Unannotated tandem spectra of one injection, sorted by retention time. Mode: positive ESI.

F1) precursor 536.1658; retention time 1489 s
mass/charge | I(rel)
299.0617 | 100
415.0369 | 26
167.0556 | 25
359.0285 | 13
281.0511 | 11
239.0951 | 10
344.9764 | 9
149.0450 | 8
91.0579 | 6
300.0622 | 6
223.0637 | 6

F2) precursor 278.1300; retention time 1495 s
mass/charge | I(rel)
157.0495 | 100
149.0233 | 59
158.0528 | 11
57.0707 | 7
133.0496 | 4

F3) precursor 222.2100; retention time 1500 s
mass/charge | I(rel)
149.0234 | 100
177.0547 | 63

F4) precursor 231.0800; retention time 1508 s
mass/charge | I(rel)
213.0658 | 100
231.0763 | 45
157.0496 | 37
133.0497 | 9
147.0652 | 7
129.0548 | 6
129.0184 | 5

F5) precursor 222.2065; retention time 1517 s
mass/charge | I(rel)
149.0233 | 100
177.0546 | 66

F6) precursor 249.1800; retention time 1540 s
mass/charge | I(rel)
161.0960 | 100
176.1196 | 19
118.0779 | 17
150.0676 | 15
160.1247 | 12

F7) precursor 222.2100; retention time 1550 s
mass/charge | I(rel)
149.0234 | 100
177.0547 | 62
179.1179 | 14
161.1073 | 6

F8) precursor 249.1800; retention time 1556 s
mass/charge | I(rel)
161.0960 | 100
176.1196 | 21
118.0779 | 17
150.0675 | 14
160.1247 | 11

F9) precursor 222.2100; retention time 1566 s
mass/charge | I(rel)
149.0234 | 100
177.0547 | 62
179.1180 | 17
161.1074 | 9

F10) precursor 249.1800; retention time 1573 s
mass/charge | I(rel)
161.0961 | 100
176.1196 | 20
118.0780 | 17
150.0676 | 13
160.1247 | 11
206.0812 | 5

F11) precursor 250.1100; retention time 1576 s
mass/charge | I(rel)
161.0960 | 100
250.1072 | 39
233.0807 | 28
206.0811 | 22
176.1196 | 19
118.0779 | 18
162.0993 | 16
150.0675 | 15
160.1246 | 11
149.0233 | 9
191.0702 | 8
59.0499 | 6
120.0572 | 5
152.0468 | 5
133.1012 | 4

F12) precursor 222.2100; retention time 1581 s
mass/charge | I(rel)
149.0234 | 100
177.0547 | 59
179.1179 | 29
161.1073 | 13
180.1214 | 6
137.1074 | 5

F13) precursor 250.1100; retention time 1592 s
mass/charge | I(rel)
161.0961 | 100
206.0812 | 52
250.1073 | 30
176.1196 | 17
118.0780 | 17
162.0993 | 16
233.0808 | 15
150.0676 | 15
149.0234 | 11
160.1247 | 10
120.0572 | 6
59.0500 | 6
152.0469 | 4

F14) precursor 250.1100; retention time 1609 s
mass/charge | I(rel)
161.0962 | 100
206.0812 | 94
250.1074 | 34
176.1197 | 19
118.0780 | 18
162.0994 | 16
150.0677 | 14
160.1248 | 11
149.0235 | 10
120.0573 | 6
152.0469 | 6
233.0809 | 4

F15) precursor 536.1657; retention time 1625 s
mass/charge | I(rel)
299.0616 | 100
167.0555 | 26
415.0365 | 26
281.0506 | 12
359.0280 | 12
149.0449 | 10
344.9765 | 9
239.0950 | 9
136.0618 | 7
223.0636 | 6
300.0620 | 6
91.0579 | 4
420.0938 | 4

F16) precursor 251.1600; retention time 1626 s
mass/charge | I(rel)
206.0812 | 100
149.0234 | 32
120.0573 | 22
152.0469 | 18
207.0847 | 18
59.0500 | 12
162.0991 | 11
177.0547 | 9
163.0754 | 7
161.0962 | 6
233.0809 | 6

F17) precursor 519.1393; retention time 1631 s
mass/charge | I(rel)
299.0616 | 100
167.0554 | 34
344.9762 | 22
149.0449 | 15
359.0280 | 15
415.0363 | 14
281.0504 | 13
239.0949 | 12
91.0579 | 11
223.0636 | 5
300.0622 | 4

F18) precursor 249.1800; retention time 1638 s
mass/charge | I(rel)
161.0960 | 100
206.0811 | 61
176.1196 | 19
118.0779 | 17
150.0675 | 15
160.1246 | 11

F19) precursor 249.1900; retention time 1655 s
mass/charge | I(rel)
161.0961 | 100
206.0812 | 63
176.1196 | 19
118.0780 | 18
150.0676 | 14
160.1247 | 11

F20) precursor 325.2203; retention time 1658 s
mass/charge | I(rel)
149.0234 | 100
57.0707 | 16
310.0469 | 12
150.0267 | 11
205.0859 | 5

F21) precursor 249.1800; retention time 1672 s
mass/charge | I(rel)
161.0960 | 100
206.0811 | 44
176.1196 | 19
118.0779 | 16
150.0675 | 14
160.1246 | 11
144.0444 | 5
133.1012 | 4

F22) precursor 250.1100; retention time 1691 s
mass/charge | I(rel)
161.0961 | 100
206.0811 | 76
250.1073 | 25
176.1196 | 18
118.0780 | 16
162.0993 | 15
150.0676 | 15
160.1247 | 11
149.0233 | 11
120.0572 | 6
152.0468 | 6

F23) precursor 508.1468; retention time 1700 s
mass/charge | I(rel)
287.0550 | 100
373.0919 | 27
355.0813 | 23
136.0619 | 10
288.0586 | 6
265.0699 | 4

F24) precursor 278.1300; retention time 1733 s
mass/charge | I(rel)
157.0494 | 100
149.0232 | 64
158.0527 | 11
57.0707 | 7
133.0496 | 4

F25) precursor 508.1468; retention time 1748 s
mass/charge | I(rel)
287.0549 | 100
373.0918 | 23
355.0811 | 21
136.0619 | 10

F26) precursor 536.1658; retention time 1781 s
mass/charge | I(rel)
299.0616 | 100
415.0363 | 24
167.0554 | 24
359.0281 | 13
281.0508 | 13
149.0449 | 10
239.0947 | 9
344.9762 | 9
300.0618 | 6
91.0578 | 5
223.0634 | 5

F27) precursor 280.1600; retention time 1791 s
mass/charge | I(rel)
149.0232 | 100
150.0266 | 12
57.0706 | 12
261.0756 | 6

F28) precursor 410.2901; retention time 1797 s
mass/charge | I(rel)
357.1693 | 100
375.1803 | 80
269.1534 | 70
311.2004 | 70
329.1747 | 46
297.1483 | 46
323.1275 | 43
347.1854 | 43
339.1596 | 30
391.1896 | 29
311.1640 | 29
255.1738 | 26
335.1282 | 24
279.1375 | 20
329.2111 | 20
251.1429 | 20
223.1478 | 18
284.1725 | 18
327.0788 | 17
293.1532 | 15
69.0707 | 14
283.1689 | 14

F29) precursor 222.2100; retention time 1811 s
mass/charge | I(rel)
149.0234 | 100
177.0547 | 55

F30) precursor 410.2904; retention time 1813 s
mass/charge | I(rel)
357.1696 | 100
375.1802 | 88
269.1537 | 52
329.1746 | 47
311.2006 | 45
297.1485 | 42
347.1855 | 37
323.1279 | 32
339.1594 | 30
255.1743 | 29
391.1915 | 29
311.1648 | 29
329.2114 | 27
393.1180 | 23
293.1898 | 20
327.0787 | 20
315.1588 | 19
369.2031 | 18
251.1429 | 17
279.1378 | 16
223.1479 | 15
369.1251 | 15

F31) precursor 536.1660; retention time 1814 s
mass/charge | I(rel)
299.0616 | 100
167.0555 | 26
415.0365 | 25
359.0284 | 14
281.0509 | 12
344.9761 | 11
149.0450 | 10
239.0951 | 9
300.0621 | 8
223.0636 | 6
91.0579 | 4

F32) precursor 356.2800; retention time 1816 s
mass/charge | I(rel)
311.0546 | 100
299.0548 | 13
249.1848 | 9
339.0497 | 5
329.0653 | 4

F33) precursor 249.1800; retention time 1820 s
mass/charge | I(rel)
161.0961 | 100
176.1197 | 20
118.0780 | 17
150.0676 | 14
160.1247 | 11
207.0652 | 7

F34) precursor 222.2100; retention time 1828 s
mass/charge | I(rel)
149.0233 | 100
177.0546 | 57

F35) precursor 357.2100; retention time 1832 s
mass/charge | I(rel)
311.0546 | 100
299.0549 | 14
312.0579 | 9
339.0497 | 5
329.0653 | 4

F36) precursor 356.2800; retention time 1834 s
mass/charge | I(rel)
311.0546 | 100
299.0548 | 14
339.0497 | 5
249.1848 | 5
329.0653 | 4

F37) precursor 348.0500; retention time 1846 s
mass/charge | I(rel)
330.0429 | 100
348.0535 | 63
243.0652 | 47
311.2004 | 37
234.1125 | 29
329.2110 | 18
255.1743 | 12
312.2040 | 11
244.0686 | 10
329.0646 | 8
155.1179 | 7
287.0551 | 6
331.0461 | 6
330.2146 | 5
193.0497 | 5
269.1537 | 5
245.1538 | 5
293.1901 | 5
201.1274 | 4
155.0812 | 4
227.1428 | 4

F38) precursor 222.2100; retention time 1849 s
mass/charge | I(rel)
149.0234 | 100
177.0547 | 58
178.0500 | 4

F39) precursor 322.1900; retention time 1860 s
mass/charge | I(rel)
157.0496 | 100
199.1329 | 70
203.0914 | 39
278.1387 | 14
149.0234 | 9
278.1028 | 8
109.1015 | 5
299.0612 | 5

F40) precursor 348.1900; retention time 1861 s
mass/charge | I(rel)
348.1917 | 100
330.0430 | 99
234.1125 | 37
243.0654 | 12
311.2005 | 11
331.0464 | 9
155.1179 | 8
329.2113 | 6
155.0814 | 6
329.0654 | 6
312.2039 | 5
255.1744 | 4

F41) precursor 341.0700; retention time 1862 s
mass/charge | I(rel)
341.0654 | 100
323.0549 | 53
219.0652 | 17
247.0601 | 10
313.0707 | 8
323.1637 | 6
299.1101 | 5
151.0391 | 4
189.0547 | 4
249.0391 | 4
285.0386 | 4
263.0552 | 4
309.0602 | 4
117.0184 | 4
127.0391 | 3
281.1536 | 3
324.0580 | 3
141.0547 | 3
275.0548 | 3
221.0442 | 3
311.0555 | 2
301.1409 | 2

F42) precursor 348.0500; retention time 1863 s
mass/charge | I(rel)
330.0428 | 100
348.0535 | 61
234.1124 | 43
311.2004 | 17
243.0652 | 14
155.1179 | 9
329.2109 | 8
329.0651 | 7
155.0814 | 6
255.1743 | 5
331.0460 | 5
312.2037 | 4

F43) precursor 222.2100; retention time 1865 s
mass/charge | I(rel)
149.0234 | 100
177.0547 | 59

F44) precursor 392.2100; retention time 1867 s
mass/charge | I(rel)
149.0234 | 100
167.0340 | 16
71.0863 | 13
150.0267 | 11
297.1485 | 7
57.0707 | 5
375.1802 | 5
222.0761 | 4
357.1697 | 4

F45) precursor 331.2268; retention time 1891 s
mass/charge | I(rel)
313.2160 | 100
223.1481 | 74
295.2056 | 68
331.2253 | 55
257.1898 | 36
277.1949 | 33
241.1586 | 33
239.1794 | 28
98.9846 | 27
201.1274 | 20
313.0709 | 20
187.1117 | 16
229.1586 | 16
247.1692 | 16
91.0548 | 15
221.1325 | 14
259.1692 | 14
290.0657 | 13
237.1639 | 9
149.0233 | 9
81.0705 | 8
173.1325 | 8

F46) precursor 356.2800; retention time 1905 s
mass/charge | I(rel)
249.1849 | 100
311.0549 | 90
177.0911 | 24
161.0961 | 16
299.0550 | 12
176.1197 | 9
339.0500 | 9
250.1883 | 5
285.0392 | 4

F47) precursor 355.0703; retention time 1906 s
mass/charge | I(rel)
311.0547 | 100
249.1847 | 73
177.0910 | 19
250.1881 | 15
161.0960 | 14
299.0548 | 14
339.0497 | 10
115.0392 | 9
176.1196 | 8
312.0580 | 4
329.0654 | 4

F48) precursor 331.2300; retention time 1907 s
mass/charge | I(rel)
222.0760 | 100
313.2161 | 21
98.9846 | 17
295.2055 | 16
223.1480 | 13
331.2264 | 11
277.1951 | 8
257.1901 | 7
241.1585 | 7
314.1020 | 7
271.0601 | 6
91.0547 | 6
313.0709 | 6
239.1792 | 5
308.9001 | 5
176.9892 | 4
201.1273 | 4
290.0659 | 4

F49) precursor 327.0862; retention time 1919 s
mass/charge | I(rel)
327.0872 | 100
98.9846 | 65
281.1382 | 38
174.9922 | 23
309.1848 | 19
291.1741 | 9
282.1415 | 8
253.1585 | 7
267.1742 | 6
281.1896 | 6
137.0598 | 5
187.1116 | 5
299.0555 | 4
237.1632 | 3
251.0002 | 3
135.0805 | 3
121.0650 | 3
95.0861 | 3
249.0755 | 3
267.1383 | 3
309.1482 | 3
173.0963 | 3

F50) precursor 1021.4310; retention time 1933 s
mass/charge | I(rel)
453.1392 | 100
435.1287 | 32
454.1458 | 23
522.2094 | 19
436.1356 | 8

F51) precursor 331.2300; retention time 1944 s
mass/charge | I(rel)
222.0759 | 100
223.1479 | 11
241.1584 | 11
97.0652 | 10
314.1020 | 8
331.2264 | 7
271.0599 | 6
295.2054 | 5

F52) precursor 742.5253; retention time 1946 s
mass/charge | I(rel)
313.2161 | 100
241.1587 | 29
295.2057 | 20
223.1480 | 7
376.2845 | 7
314.2194 | 7
673.2974 | 5
601.5181 | 4

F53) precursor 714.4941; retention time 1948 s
mass/charge | I(rel)
313.2159 | 100
241.1585 | 42
295.2054 | 27
314.2193 | 9
223.1479 | 7

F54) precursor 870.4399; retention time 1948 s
mass/charge | I(rel)
453.1393 | 100
522.2100 | 26
435.1288 | 23
454.1458 | 19
436.1360 | 7

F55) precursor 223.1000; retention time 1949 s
mass/charge | I(rel)
149.0232 | 100
177.0545 | 62

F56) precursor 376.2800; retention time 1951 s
mass/charge | I(rel)
241.1585 | 100
313.2159 | 49
326.0374 | 36
358.0635 | 27
344.0480 | 27
325.0340 | 26
223.1480 | 26
295.2055 | 24
343.0446 | 19
330.0688 | 15
312.0582 | 14
357.0603 | 14
100.1125 | 12
329.0652 | 11
311.0548 | 10
341.0655 | 10
313.0713 | 9
269.1537 | 8
359.0774 | 8
237.1638 | 8
189.1272 | 7
316.0532 | 6

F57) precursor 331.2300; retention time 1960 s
mass/charge | I(rel)
222.0760 | 100
97.0652 | 13
223.1480 | 13
241.1585 | 12
314.1021 | 8
331.2266 | 8
295.2057 | 6
271.0600 | 5
255.1742 | 4

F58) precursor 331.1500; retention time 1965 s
mass/charge | I(rel)
222.0761 | 100
331.1539 | 52
223.1482 | 20
241.1587 | 19
97.0653 | 19
271.1329 | 14
295.2059 | 10
313.2165 | 8
314.1024 | 8
197.0962 | 7
255.1744 | 7
271.0601 | 5
98.9846 | 5
225.1273 | 5
199.1118 | 5

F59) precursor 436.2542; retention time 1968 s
mass/charge | I(rel)
149.0234 | 100
293.1381 | 53
167.0339 | 30
71.0862 | 19
157.0835 | 13
187.0965 | 13
341.1747 | 9
57.0708 | 8
225.1483 | 8
373.1823 | 7
399.1533 | 7
355.0810 | 7
355.1906 | 6
313.1795 | 6
417.1623 | 5
88.0763 | 5
275.1272 | 5
281.1539 | 4

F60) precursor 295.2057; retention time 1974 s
mass/charge | I(rel)
295.2054 | 100
157.0495 | 93
237.1636 | 46
223.1480 | 30
203.0913 | 21
277.1949 | 20
199.1480 | 13
158.0528 | 11
235.0599 | 9
221.1324 | 6
207.0649 | 5
235.1478 | 4
171.1167 | 4
191.0701 | 4
251.1789 | 4
204.0947 | 4
249.0755 | 4

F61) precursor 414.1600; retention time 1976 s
mass/charge | I(rel)
396.1442 | 100
397.0919 | 94
414.1543 | 92
351.0862 | 44
323.0913 | 44
227.0890 | 42
287.0549 | 30
220.0605 | 27
267.1203 | 25
369.0969 | 24
109.0288 | 19
379.0810 | 12
372.2227 | 11
398.0953 | 9
301.1412 | 8
341.1021 | 8
260.0680 | 7
187.0967 | 7
397.1460 | 7
222.0762 | 7
259.0603 | 6
228.0920 | 6

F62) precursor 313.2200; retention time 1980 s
mass/charge | I(rel)
91.0547 | 100
241.1586 | 58
149.0234 | 48
223.1481 | 18
189.1274 | 14
313.2162 | 10
295.2057 | 10
255.1743 | 7
171.1169 | 4

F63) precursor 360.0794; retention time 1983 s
mass/charge | I(rel)
341.0652 | 100
323.0547 | 91
342.0686 | 33
324.0580 | 27
313.0706 | 6
285.0391 | 5

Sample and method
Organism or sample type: Aspergillus nidulans
Acquired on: Q Exactive
Preparation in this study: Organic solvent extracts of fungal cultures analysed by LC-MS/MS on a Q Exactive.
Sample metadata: extract: organic solvent extract; strain: FGSC A4; genotype: wild type
Study: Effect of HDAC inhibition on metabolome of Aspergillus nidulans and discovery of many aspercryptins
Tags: HDAC inhibition, natural products, Secondary Metabolites, aspercryptin, fellutamide
